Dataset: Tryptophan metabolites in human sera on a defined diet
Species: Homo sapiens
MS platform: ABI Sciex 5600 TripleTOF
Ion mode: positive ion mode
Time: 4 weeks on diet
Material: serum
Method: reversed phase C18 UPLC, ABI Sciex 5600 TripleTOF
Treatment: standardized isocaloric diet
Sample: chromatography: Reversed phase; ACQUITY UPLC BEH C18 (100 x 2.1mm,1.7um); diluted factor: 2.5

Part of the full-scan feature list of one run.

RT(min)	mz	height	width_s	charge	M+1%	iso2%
0.19	109.037	1.9e2	14	-	-	-
0.23	56.015	3.5e1	28	-	-	-
0.27	135.056	2.1e2	14	-	-	-
0.27	211.132	1.9e2	14	-	-	-
0.27	219.925	1.9e2	12	-	-	-
0.27	98.992	1.8e2	18	-	-	-
0.27	202.130	1.8e2	14	-	-	-
0.27	160.114	1.3e2	14	-	-	-
0.27	182.101	9.3e1	14	-	-	-
0.27	154.982	7.1e1	30	-	-	-
0.35	115.974	4.0e2	25	-	-	-
0.35	159.979	3.2e2	30	-	-	-
0.35	167.934	2.6e2	16	-	-	-
0.35	241.278	2.6e2	23	-	-	-
0.35	144.115	2.2e2	12	-	-	-
0.35	115.096	2.1e2	11	-	-	-
0.35	141.109	2.1e2	18	-	-	-
0.35	117.970	2.0e2	14	-	-	-
0.35	124.052	1.9e2	12	-	-	-
0.35	182.081	1.9e2	14	-	-	-
0.35	147.965	1.8e2	14	-	-	-
0.35	130.098	1.7e2	11	-	-	-
0.35	122.107	1.2e2	21	-	-	-
0.35	95.093	1.0e2	32	-	-	-
0.35	200.113	4.2e1	18	-	-	-
0.35	148.051	3.7e1	16	-	-	-
0.35	131.094	3.4e1	14	-	-	-
0.39	84.004	5.4e1	23	-	-	-
0.39	69.998	5.2e1	30	-	-	-
0.39	174.128	4.5e1	18	-	-	-
0.42	391.333	6.8e2	11	-	-	-
0.42	465.503	5.7e2	11	-	-	-
0.42	208.967	5.7e2	25	-	-	-
0.42	236.964	5.6e2	16	-	-	-
0.42	466.504	3.2e2	9	-	-	-
0.42	271.289	2.5e2	16	-	-	-
0.42	140.084	2.2e2	23	-	-	-
0.42	270.311	2.1e2	11	-	-	-
0.42	173.096	2.1e2	11	-	-	-
0.42	239.264	2.0e2	14	-	-	-
0.42	279.190	1.6e2	21	-	-	-
0.42	130.085	1.5e2	11	-	-	-
0.42	211.168	1.4e2	14	-	-	-
0.42	156.116	1.4e2	14	-	-	-
0.42	126.103	1.4e2	14	-	-	-
0.42	197.148	1.2e2	18	-	-	-
0.42	181.114	1.2e2	23	-	-	-
0.42	253.984	9.8e1	14	-	-	-
0.42	253.207	9.8e1	14	-	-	-
0.42	148.108	9.0e1	16	-	-	-
0.42	158.170	7.7e1	16	-	-	-
0.42	102.064	7.4e1	23	-	-	-
0.42	85.108	7.4e1	16	-	-	-
0.42	369.394	7.1e1	18	-	-	-
0.42	195.137	6.9e1	23	-	-	-
0.42	176.109	4.9e1	16	-	-	-
0.46	131.979	2.5e2	28	-	-	-
0.46	217.128	1.8e2	25	-	-	-
0.46	145.147	3.7e1	16	-	-	-
0.50	372.144	3.1e2	18	-	-	-
0.50	221.177	2.0e2	11	-	-	-
0.50	122.975	2.0e2	23	-	-	-
0.50	141.083	1.9e2	14	-	-	-
0.50	143.126	1.7e2	23	-	-	-
0.50	158.133	1.7e2	11	-	-	-
0.50	115.951	1.4e2	18	-	-	-
0.50	239.260	1.2e2	30	-	-	-
0.50	355.112	1.1e2	25	-	-	-
0.50	104.017	1.1e2	11	-	-	-
0.50	133.942	1.1e2	23	-	-	-
0.50	126.971	1.0e2	23	-	-	-
0.50	177.001	1.0e2	14	-	-	-
0.50	133.040	8.8e1	23	-	-	-
0.50	130.135	8.7e1	28	-	-	-
0.50	70.996	5.1e1	25	-	-	-
0.62	56.968	3.6e2	9	-	-	-
0.62	67.026	3.5e2	7	-	-	-
0.62	255.261	4.4e1	16	-	-	-
0.65	82.019	7.1e2	9	-	-	-
0.65	111.019	6.8e2	7	-	-	-
0.65	84.966	6.5e2	9	-	-	-
0.65	112.016	5.3e2	14	-	-	-
0.65	182.981	3.1e2	9	-	-	-
0.65	91.021	2.0e2	7	-	-	-
0.65	188.195	1.8e2	7	-	-	-
0.65	219.921	1.7e2	14	-	-	-
0.65	125.997	1.1e2	14	-	-	-
0.65	234.115	9.1e1	30	-	-	-
0.69	116.081	7.6e2	11	-	-	-
0.69	84.087	7.1e2	14	-	-	-
0.69	169.112	6.2e2	18	-	-	-
0.69	275.922	4.3e2	14	-	-	-
0.69	133.109	2.0e2	16	-	-	-
0.69	129.114	1.1e2	18	-	-	-
0.69	193.140	1.0e2	25	-	-	-
0.69	159.163	7.1e1	14	-	-	-
0.69	166.065	6.9e1	18	-	-	-
0.69	182.100	5.9e1	16	-	-	-
0.69	198.096	4.6e1	18	-	-	-
0.69	83.067	4.5e1	28	-	-	-
0.73	335.165	6.2e2	18	-	-	-
0.73	424.948	5.0e2	11	-	-	-
0.73	110.080	4.5e2	16	-	-	-
0.73	492.945	3.1e2	9	-	-	-
0.73	423.097	2.7e2	14	-	-	-
0.73	389.327	2.1e2	9	-	-	-
0.73	404.051	1.7e2	14	-	-	-
0.73	478.966	1.7e2	7	-	-	-
0.73	239.116	1.6e2	18	-	-	-
0.73	351.139	1.2e2	14	-	-	-
0.73	239.188	7.6e1	9	-	-	-
0.73	269.168	7.3e1	9	-	-	-
0.73	279.161	7.1e1	14	-	-	-
0.77	313.073	6.5e2	16	-	-	-
0.77	114.076	5.7e2	7	-	-	-
0.77	413.317	5.1e2	21	1	22	-
0.77	136.060	3.7e2	9	-	-	-
0.77	393.129	1.6e2	11	-	-	-
0.77	393.345	1.6e2	14	-	-	-
0.77	381.070	1.5e2	11	-	-	-
0.77	207.074	1.5e2	14	-	-	-
0.77	268.058	1.2e2	14	-	-	-
0.77	179.084	7.2e1	23	-	-	-
0.77	329.049	6.4e1	9	-	-	-
0.77	190.182	6.2e1	14	-	-	-
0.77	195.120	4.6e1	28	-	-	-
0.81	259.093	2.4e2	14	-	-	-
0.81	421.320	1.3e2	9	-	-	-
0.81	301.111	7.2e1	11	-	-	-
0.85	343.066	1.9e2	14	-	-	-
0.85	213.098	8.0e1	18	-	-	-
0.88	244.951	6.4e2	11	-	-	-
0.88	448.942	6.2e2	11	-	-	-
0.88	336.056	5.9e2	14	-	-	-
0.88	462.919	5.5e2	9	-	-	-
0.88	395.087	4.9e2	14	-	-	-
0.88	258.928	4.7e2	11	-	-	-
0.88	491.092	4.2e2	9	-	-	-
0.88	447.946	4.2e2	11	-	-	-
0.88	361.823	3.6e2	7	-	-	-
0.88	472.048	3.5e2	14	-	-	-
0.88	449.065	3.1e2	14	-	-	-
0.88	350.071	2.4e2	7	-	-	-
0.88	287.103	2.3e2	16	-	-	-
0.88	158.484	1.8e2	14	-	-	-
0.88	122.935	1.8e2	11	-	-	-
0.88	214.079	1.6e2	16	-	-	-
0.88	497.383	1.6e2	11	-	-	-
0.88	185.061	1.5e2	14	-	-	-
0.88	390.330	1.3e2	11	-	-	-
0.88	464.916	1.2e2	9	-	-	-
0.88	467.160	1.1e2	11	-	-	-
0.88	242.189	1.0e2	9	-	-	-
0.92	197.121	5.8e2	16	-	-	-
0.96	182.096	2.4e2	9	-	-	-
1.00	138.066	4.8e2	9	-	-	-
1.04	349.151	3.0e2	9	-	-	-
1.04	168.080	8.5e1	30	-	-	-
1.08	341.137	4.0e2	7	-	-	-
1.08	127.051	3.8e2	16	-	-	-
1.08	264.023	3.6e2	7	-	-	-
1.08	129.066	2.8e2	14	-	-	-
1.08	132.082	2.0e2	7	-	-	-
1.08	213.145	1.4e2	16	-	-	-
1.08	157.113	1.2e2	18	-	-	-
1.11	96.969	6.5e2	11	-	-	-
1.11	130.978	5.0e2	7	-	-	-
1.11	112.966	3.2e2	9	-	-	-
1.11	142.064	1.8e2	14	-	-	-
1.15	102.063	3.8e2	14	-	-	-
1.15	56.053	3.3e2	16	-	-	-
1.19	78.783	4.8e2	7	-	-	-
1.19	65.998	2.6e2	7	-	-	-
1.19	281.081	1.9e2	18	-	-	-
1.19	157.080	1.2e2	16	-	-	-
1.23	102.099	5.4e2	11	-	-	-
1.23	149.038	4.3e2	30	-	-	-
1.23	133.083	4.1e2	14	-	-	-
1.23	217.126	4.1e2	18	-	-	-
1.23	152.023	4.0e2	9	-	-	-
1.23	172.149	3.2e2	12	-	-	-
1.23	144.079	2.5e2	21	-	-	-
1.23	128.081	2.3e2	25	-	-	-
1.23	279.125	2.2e2	32	-	-	-
1.23	143.047	2.1e2	28	-	-	-
1.23	162.093	1.6e2	21	-	-	-
1.23	211.165	1.4e2	14	-	-	-
1.23	186.131	1.3e2	12	-	-	-
1.23	384.342	1.3e2	21	-	-	-
1.23	211.131	1.2e2	21	-	-	-
1.23	210.146	1.2e2	18	-	-	-
1.23	120.091	8.9e1	16	-	-	-
1.23	280.128	8.3e1	14	-	-	-
1.27	311.059	4.2e2	9	-	-	-
1.27	194.138	1.9e2	14	-	-	-
1.34	352.353	4.9e2	18	-	-	-
1.34	369.395	4.1e2	9	-	-	-
1.34	391.331	3.2e2	37	-	-	-
1.34	353.359	3.0e2	14	-	-	-
1.34	96.052	2.7e2	18	-	-	-
